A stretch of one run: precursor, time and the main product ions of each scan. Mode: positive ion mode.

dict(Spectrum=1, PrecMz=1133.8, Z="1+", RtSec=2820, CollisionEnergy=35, ions={
    1043.4: 4,
    1044.5: 4,
    1101.5: 100,
    1102.5: 51,
    1103.4: 2
})

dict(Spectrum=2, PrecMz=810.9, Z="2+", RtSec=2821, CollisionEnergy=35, ions={
    308.3: 3,
    439.3: 3,
    666.2: 19,
    667.1: 3,
    680.0: 48,
    680.9: 15,
    722.6: 18,
    723.5: 4,
    727.7: 6,
    728.6: 3,
    736.7: 100,
    737.6: 20,
    788.1: 15,
    793.6: 4,
    994.6: 3,
    1065.5: 11,
    1066.6: 5,
    1164.6: 21,
    1165.6: 11,
    1166.7: 4,
    1221.6: 8,
    1222.6: 5
})

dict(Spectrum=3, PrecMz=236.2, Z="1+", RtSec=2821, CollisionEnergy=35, ions={
    86.1: 100,
    87.1: 5
})

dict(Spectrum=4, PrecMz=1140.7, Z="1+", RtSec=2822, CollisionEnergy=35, ions={
    1010.5: 5,
    1011.6: 3,
    1053.6: 3,
    1054.7: 2,
    1081.6: 100,
    1082.7: 58,
    1083.7: 29,
    1084.7: 7,
    1111.8: 3,
    1121.7: 35,
    1122.7: 28,
    1123.6: 10,
    1124.7: 4
})

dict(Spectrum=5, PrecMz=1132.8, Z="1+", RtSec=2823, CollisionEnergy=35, ions={
    665.4: 3,
    892.4: 2,
    1043.6: 3,
    1101.5: 100,
    1102.7: 6
})

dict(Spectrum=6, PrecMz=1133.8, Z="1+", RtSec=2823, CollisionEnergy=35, ions={
    665.7: 2,
    1043.5: 3,
    1101.5: 100,
    1102.5: 44
})

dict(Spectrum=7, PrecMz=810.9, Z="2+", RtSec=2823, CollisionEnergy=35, ions={
    308.2: 6,
    665.9: 19,
    666.7: 19,
    680.1: 91,
    681.1: 21,
    722.6: 30,
    723.5: 9,
    727.6: 6,
    728.5: 6,
    736.5: 100,
    737.1: 70,
    738.2: 11,
    788.1: 23,
    793.2: 14,
    994.4: 6,
    1065.5: 13,
    1066.5: 6,
    1164.6: 22,
    1165.6: 22,
    1166.7: 5,
    1221.7: 10,
    1222.7: 10
})

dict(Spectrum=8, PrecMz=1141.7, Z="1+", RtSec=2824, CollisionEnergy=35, ions={
    1010.6: 4,
    1011.7: 2,
    1053.7: 4,
    1054.6: 3,
    1081.6: 100,
    1082.7: 62,
    1083.7: 26,
    1084.7: 9,
    1111.7: 4,
    1121.6: 38,
    1122.6: 25,
    1123.7: 7,
    1124.7: 3
})

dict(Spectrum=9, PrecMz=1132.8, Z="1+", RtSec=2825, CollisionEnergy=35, ions={
    665.3: 3,
    1043.3: 5,
    1101.5: 100,
    1102.5: 5
})

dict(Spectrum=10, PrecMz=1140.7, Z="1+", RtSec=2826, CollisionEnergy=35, ions={
    1010.5: 4,
    1011.6: 2,
    1053.6: 4,
    1054.6: 2,
    1081.6: 100,
    1082.7: 58,
    1083.7: 22,
    1084.8: 8,
    1112.6: 2,
    1121.7: 39,
    1122.6: 24,
    1123.6: 9,
    1124.8: 4
})

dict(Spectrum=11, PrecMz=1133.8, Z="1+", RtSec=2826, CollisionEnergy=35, ions={
    665.3: 2,
    1101.5: 100,
    1102.5: 42
})

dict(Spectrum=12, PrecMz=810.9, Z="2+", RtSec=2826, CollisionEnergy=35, ions={
    308.3: 4,
    456.3: 7,
    666.1: 22,
    666.9: 5,
    680.1: 77,
    681.1: 10,
    722.7: 16,
    723.5: 8,
    727.5: 8,
    736.4: 100,
    737.2: 74,
    738.2: 5,
    788.2: 32,
    789.2: 7,
    994.5: 8,
    1065.6: 14,
    1066.6: 5,
    1164.5: 25,
    1165.6: 16,
    1166.6: 6,
    1221.7: 9,
    1222.7: 7
})

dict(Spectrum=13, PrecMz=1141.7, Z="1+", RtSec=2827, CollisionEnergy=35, ions={
    1010.6: 4,
    1011.6: 4,
    1053.5: 3,
    1081.7: 100,
    1082.7: 61,
    1083.7: 25,
    1084.7: 4,
    1111.8: 4,
    1121.7: 40,
    1122.7: 25,
    1123.6: 9,
    1124.7: 3
})

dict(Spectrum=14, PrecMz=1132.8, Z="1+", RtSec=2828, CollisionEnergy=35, ions={
    665.5: 3,
    1043.5: 3,
    1083.7: 3,
    1101.5: 100,
    1102.5: 4
})

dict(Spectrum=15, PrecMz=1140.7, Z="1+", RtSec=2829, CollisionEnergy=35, ions={
    914.7: 3,
    1010.6: 4,
    1011.6: 4,
    1053.7: 6,
    1081.6: 100,
    1082.7: 59,
    1083.7: 24,
    1084.7: 6,
    1111.5: 3,
    1112.7: 2,
    1121.6: 36,
    1122.7: 25,
    1123.6: 10,
    1124.8: 4
})

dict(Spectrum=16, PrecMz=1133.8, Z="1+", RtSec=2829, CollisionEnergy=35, ions={
    1043.5: 3,
    1101.5: 100,
    1102.5: 44
})

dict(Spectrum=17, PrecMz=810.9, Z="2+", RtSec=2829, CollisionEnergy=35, ions={
    308.3: 4,
    538.5: 4,
    666.1: 20,
    667.1: 4,
    680.1: 46,
    681.0: 13,
    722.7: 14,
    723.5: 5,
    736.6: 100,
    737.7: 21,
    788.0: 18,
    789.2: 6,
    793.2: 7,
    794.0: 4,
    994.6: 5,
    1065.4: 8,
    1164.6: 17,
    1165.7: 14,
    1166.6: 4,
    1221.7: 9,
    1222.7: 7,
    1223.7: 3
})

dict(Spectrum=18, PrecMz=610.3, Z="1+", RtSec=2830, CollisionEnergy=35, ions={
    174.2: 3,
    195.1: 14,
    196.1: 3,
    236.1: 9,
    336.3: 3,
    348.2: 3,
    365.4: 8,
    366.3: 4,
    368.3: 9,
    395.4: 4,
    396.6: 8,
    397.3: 88,
    398.4: 22,
    399.4: 4,
    434.4: 3,
    436.2: 14,
    437.2: 2,
    448.3: 100,
    449.4: 17,
    450.3: 4,
    577.3: 18,
    578.3: 7
})

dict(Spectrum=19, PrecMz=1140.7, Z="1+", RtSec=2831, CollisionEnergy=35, ions={
    1010.6: 4,
    1053.6: 3,
    1054.6: 2,
    1081.6: 100,
    1082.7: 54,
    1083.7: 20,
    1084.7: 5,
    1111.6: 4,
    1121.6: 42,
    1122.7: 19,
    1123.7: 13,
    1124.7: 3
})

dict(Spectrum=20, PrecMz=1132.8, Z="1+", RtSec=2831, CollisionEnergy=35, ions={
    665.3: 2,
    1083.6: 2,
    1101.4: 100,
    1102.5: 9
})

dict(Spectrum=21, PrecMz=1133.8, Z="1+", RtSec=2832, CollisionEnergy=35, ions={
    1043.5: 3,
    1044.4: 4,
    1101.5: 100,
    1102.5: 54
})

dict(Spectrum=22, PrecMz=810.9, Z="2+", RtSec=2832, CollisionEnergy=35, ions={
    308.2: 3,
    665.8: 11,
    666.7: 11,
    680.1: 61,
    681.2: 14,
    722.3: 10,
    723.1: 8,
    727.9: 5,
    736.6: 100,
    737.5: 20,
    788.2: 21,
    789.7: 3,
    792.8: 3,
    794.8: 3,
    994.4: 3,
    1065.5: 7,
    1066.6: 6,
    1164.5: 18,
    1165.6: 10,
    1166.6: 3,
    1221.6: 7,
    1222.6: 5
})

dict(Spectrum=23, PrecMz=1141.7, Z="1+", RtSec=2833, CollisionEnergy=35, ions={
    1010.6: 4,
    1053.7: 3,
    1081.6: 100,
    1082.7: 56,
    1083.6: 25,
    1084.7: 9,
    1111.8: 3,
    1121.7: 34,
    1122.7: 25,
    1123.7: 13,
    1124.8: 3
})

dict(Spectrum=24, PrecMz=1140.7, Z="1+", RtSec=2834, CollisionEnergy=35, ions={
    1010.6: 5,
    1011.6: 3,
    1053.6: 2,
    1081.6: 100,
    1082.7: 59,
    1083.7: 23,
    1084.6: 8,
    1111.6: 2,
    1121.7: 36,
    1122.7: 24,
    1123.7: 8,
    1124.7: 3
})

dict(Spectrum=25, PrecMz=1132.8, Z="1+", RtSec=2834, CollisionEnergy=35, ions={
    1043.4: 4,
    1101.5: 100,
    1102.5: 6
})

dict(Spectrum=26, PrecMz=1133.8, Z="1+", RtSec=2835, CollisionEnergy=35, ions={
    1043.6: 3,
    1101.5: 100,
    1102.5: 50
})

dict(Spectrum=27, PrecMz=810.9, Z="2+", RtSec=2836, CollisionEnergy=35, ions={
    666.0: 14,
    667.2: 2,
    680.1: 60,
    681.1: 13,
    722.5: 5,
    723.2: 5,
    727.6: 3,
    736.6: 100,
    737.5: 17,
    780.3: 3,
    788.1: 15,
    789.2: 4,
    792.8: 4,
    793.6: 4,
    994.5: 3,
    1065.5: 7,
    1066.5: 5,
    1164.6: 18,
    1165.6: 8,
    1166.6: 7,
    1221.6: 11,
    1222.7: 5
})

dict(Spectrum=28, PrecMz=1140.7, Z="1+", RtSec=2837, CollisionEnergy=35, ions={
    1010.5: 5,
    1011.7: 3,
    1053.8: 3,
    1054.9: 3,
    1081.7: 100,
    1082.7: 66,
    1083.6: 26,
    1084.7: 9,
    1121.6: 37,
    1122.6: 20,
    1123.6: 8,
    1124.7: 4
})

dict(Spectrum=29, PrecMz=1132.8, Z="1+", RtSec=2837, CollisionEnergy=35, ions={
    665.3: 3,
    1043.5: 5,
    1083.7: 2,
    1101.5: 100,
    1102.6: 7
})

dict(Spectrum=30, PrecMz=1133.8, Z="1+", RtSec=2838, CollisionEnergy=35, ions={
    892.4: 2,
    1043.4: 3,
    1101.4: 100,
    1102.5: 52
})

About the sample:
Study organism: Solanum melongena
Instrument: LTQ-FT (Thermo Fisher Scientific)
This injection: tissue: peel of fruit; organism: Solanum melongena; cultivar: Senryounigou
Data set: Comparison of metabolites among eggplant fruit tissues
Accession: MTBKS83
